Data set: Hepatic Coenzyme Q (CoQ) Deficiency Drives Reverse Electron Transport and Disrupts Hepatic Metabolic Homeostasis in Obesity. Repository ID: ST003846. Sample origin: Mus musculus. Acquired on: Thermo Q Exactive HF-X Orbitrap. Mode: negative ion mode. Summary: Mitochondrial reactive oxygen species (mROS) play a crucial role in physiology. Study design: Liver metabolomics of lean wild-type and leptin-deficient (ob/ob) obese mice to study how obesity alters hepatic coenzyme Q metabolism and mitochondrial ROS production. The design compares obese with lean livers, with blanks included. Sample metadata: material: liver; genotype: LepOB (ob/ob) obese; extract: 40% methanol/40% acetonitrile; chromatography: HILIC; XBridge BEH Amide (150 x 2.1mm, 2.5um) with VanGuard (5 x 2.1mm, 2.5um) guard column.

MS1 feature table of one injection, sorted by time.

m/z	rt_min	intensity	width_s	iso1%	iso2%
258.958	17.83	1.8e4	70	-	-
394.905	17.85	1.5e4	50	-	-
95.014	17.88	1.4e4	56	-	-
311.902	17.90	1.0e5	67	12	-
198.991	17.90	6.9e4	101	-	-
314.928	17.90	2.9e4	50	-	-
121.014	17.90	2.4e4	6	-	-
274.952	17.90	1.4e4	71	-	-
336.935	17.90	1.3e4	34	-	-
176.959	17.90	1.2e4	21	-	-
78.967	17.95	4.5e4	13	-	-
256.961	17.98	1.4e5	53	-	-
270.943	17.98	6.2e4	305	-	-
178.984	17.98	6.0e4	76	-	-
276.943	17.98	5.1e4	73	-	-
156.999	17.98	4.4e4	68	-	-
358.946	17.98	2.1e4	33	-	-
316.936	17.98	1.9e4	26	-	-
255.961	17.98	1.6e4	57	-	-
172.875	17.98	1.6e4	23	-	-
220.945	17.98	1.3e4	98	-	-
136.862	18.00	3.3e4	49	-	-
94.947	18.02	1.7e4	20	-	-
257.961	18.05	2.1e4	74	-	-
180.935	18.07	2.5e4	60	-	-
181.917	18.17	1.9e4	22	-	-
177.983	18.17	1.8e4	162	-	-
198.966	18.19	8.0e4	23	-	-
94.998	18.24	3.5e4	19	-	-
173.000	18.24	2.5e4	19	-	-
172.917	18.24	2.4e4	14	-	-
398.873	18.24	1.5e4	83	-	-
194.940	18.34	1.1e5	27	-	-
223.002	18.34	1.7e4	132	-	-
94.947	18.37	1.7e4	15	-	-
90.971	18.42	1.3e5	66	-	-
198.966	18.42	9.5e4	31	-	-
182.989	18.42	7.7e4	66	-	-
77.970	18.42	7.3e4	50	-	-
207.830	18.42	6.5e4	64	-	-
78.967	18.42	6.3e4	50	-	-
293.176	18.42	5.7e4	153	22	-
214.833	18.42	3.2e4	53	-	-
212.835	18.42	3.0e4	125	-	-
181.917	18.42	2.5e4	17	-	-
206.950	18.42	2.4e4	22	-	-
194.869	18.42	2.2e4	43	-	-
254.907	18.42	2.0e4	76	-	-
80.012	18.42	1.9e4	12	-	-
296.763	18.42	1.7e4	41	-	-
140.978	18.42	1.5e4	56	-	-
358.880	18.42	1.4e4	38	-	-
194.877	18.42	1.4e4	69	-	-
188.966	18.42	1.3e4	51	-	-
120.017	18.44	6.2e4	134	-	-
114.936	18.44	5.3e4	36	-	-
121.014	18.44	4.1e4	131	-	-
148.907	18.44	3.2e4	27	-	-
311.169	18.44	2.5e4	68	-	-
294.765	18.44	2.4e4	56	-	-
196.867	18.44	1.8e4	43	-	-
137.908	18.44	1.6e4	31	-	-
325.184	18.44	1.5e4	126	-	-
258.921	18.44	1.4e4	41	-	-
172.917	18.47	2.5e4	16	-	-
95.031	18.47	1.7e4	27	-	-
336.899	18.49	2.1e4	75	-	-
95.015	18.49	1.7e4	27	-	-
94.947	18.49	1.5e4	24	-	-
96.985	18.51	6.9e4	122	-	-
120.020	18.51	4.4e4	148	-	-
94.997	18.51	4.4e4	9	-	-
300.904	18.51	3.1e4	49	-	-
105.936	18.51	2.8e4	63	-	-
181.917	18.51	2.4e4	13	-	-
278.997	18.51	1.9e4	60	-	-
214.798	18.51	1.8e4	38	-	-
95.985	18.51	1.4e4	72	-	-
124.007	18.51	1.4e4	57	-	-
209.828	18.51	1.4e4	65	-	-
107.934	18.51	1.3e4	66	-	-
136.096	18.51	1.2e4	115	-	-
77.970	18.54	6.1e4	76	-	-
176.929	18.54	1.4e4	90	-	-
203.000	18.54	1.3e4	92	-	-
229.877	18.54	1.2e4	60	-	-
94.964	18.57	4.7e4	45	-	-
156.944	18.59	5.1e4	7	-	-
292.767	18.59	1.6e4	58	-	-
683.585	18.59	1.5e4	25	-	-
136.970	18.59	1.3e4	99	-	-
95.014	18.64	1.6e4	19	-	-
180.943	18.64	1.6e4	19	-	-
234.932	18.66	4.3e4	75	-	-
184.968	18.66	1.6e4	44	-	-
195.940	18.66	1.6e4	73	-	-
148.950	18.66	1.6e4	99	-	-
269.875	18.66	1.2e4	50	-	-
420.855	18.66	1.2e4	41	-	-
194.940	18.69	1.4e5	76	-	-
159.010	18.69	1.1e5	99	-	-
182.921	18.69	1.2e4	19	-	-
116.963	18.69	1.2e4	25	-	-
135.973	18.72	1.7e4	103	-	-
94.997	18.74	2.7e4	12	-	-
180.942	18.74	1.6e4	6	-	-
236.879	18.79	1.1e5	85	-	-
155.947	18.82	1.0e5	66	-	-
108.082	18.82	1.5e4	123	-	-
238.877	18.84	9.6e4	83	-	-
178.963	18.84	3.1e4	100	-	-
150.112	18.84	2.5e4	130	-	-
200.945	18.84	2.3e4	115	-	-
137.028	18.84	1.9e4	107	-	-
139.979	18.84	1.8e4	82	-	-
204.971	18.86	8.0e4	11	-	-
240.876	18.86	2.3e4	81	-	-
94.930	18.86	2.0e4	50	-	-
157.989	18.93	5.0e4	97	-	-
180.992	18.93	4.0e4	100	-	-
94.997	18.93	3.3e4	26	-	-
204.913	18.93	3.2e4	132	-	-
218.976	18.93	2.9e4	67	-	-
336.776	18.93	2.8e4	56	-	-
227.794	18.93	2.4e4	52	-	-
138.946	18.93	1.9e4	47	-	-
212.075	18.93	1.8e4	158	-	-
322.886	18.93	1.5e4	83	-	-
258.969	18.93	1.4e4	19	-	-
272.891	18.93	1.3e4	48	-	-
252.890	18.93	1.3e4	61	-	-
181.917	18.96	2.9e4	11	-	-
94.964	18.98	3.0e4	6	-	-
358.822	18.98	1.7e4	57	-	-
161.885	18.98	1.4e4	32	-	-
96.936	19.06	4.7e4	56	-	-
214.798	19.06	3.3e4	39	-	-
94.964	19.06	2.8e4	15	-	-
135.929	19.06	1.7e4	54	-	-
94.957	19.06	1.6e4	63	-	-
172.917	19.06	1.5e4	38	-	-
182.922	19.06	1.5e4	27	-	-
94.947	19.06	1.3e4	23	-	-
212.800	19.08	3.0e4	39	-	-
174.913	19.08	2.2e4	64	-	-
94.998	19.08	2.1e4	10	-	-
116.899	19.11	1.1e5	77	-	-
225.796	19.11	9.2e4	63	7	-
118.897	19.11	4.9e4	77	-	-
192.879	19.11	3.2e4	120	-	-
98.934	19.11	2.4e4	61	-	-
330.663	19.11	1.8e4	32	-	-
187.101	19.11	1.2e4	67	-	-
221.801	19.13	1.4e5	69	-	-
105.955	19.13	1.2e5	99	-	-
135.093	19.13	1.2e5	130	-	-
178.944	19.13	1.1e5	52	-	-
100.986	19.13	1.0e5	33	-	-
179.919	19.13	8.2e4	76	-	-
182.955	19.13	7.5e4	57	-	-
138.860	19.13	6.1e4	52	-	-
136.967	19.13	5.8e4	48	-	-
122.968	19.13	4.4e4	102	-	-
81.046	19.13	4.2e4	123	-	-
181.917	19.13	3.2e4	16	-	-
268.851	19.13	2.3e4	64	-	-
166.958	19.13	2.2e4	87	-	-
92.977	19.13	2.1e4	45	-	-
270.850	19.13	2.0e4	70	-	-
216.796	19.13	2.0e4	37	-	-
246.963	19.13	1.9e4	90	-	-
334.778	19.13	1.5e4	63	-	-
161.885	19.13	1.3e4	17	-	-
334.658	19.13	1.3e4	30	-	-
173.962	19.13	1.3e4	10	-	-
273.886	19.15	4.3e4	47	-	-
180.943	19.15	3.8e4	39	-	-
159.887	19.15	3.6e4	55	-	-
238.757	19.15	3.1e4	37	-	-
251.838	19.15	2.4e4	52	-	-
360.820	19.15	2.3e4	50	-	-
338.774	19.15	1.6e4	56	-	-
182.940	19.15	1.5e4	51	-	-
201.855	19.17	1.9e4	50	-	-
332.660	19.17	1.8e4	35	-	-
203.853	19.17	1.7e4	51	-	-
137.918	19.17	1.3e4	48	-	-
204.971	19.20	8.6e4	12	-	-
150.938	19.27	4.4e4	159	-	-
138.965	19.27	2.3e4	56	-	-
182.922	19.27	1.8e4	17	-	-
218.922	19.27	1.3e4	46	-	-
216.924	19.30	2.1e4	50	-	-
95.031	19.39	1.5e4	12	-	-
180.840	19.39	1.3e4	16	-	-
182.922	19.42	1.3e4	10	-	-
156.943	19.47	4.9e4	16	-	-
176.843	19.51	3.4e4	21	-	-
178.843	19.51	3.0e4	18	-	-
94.998	19.51	2.1e4	12	-	-
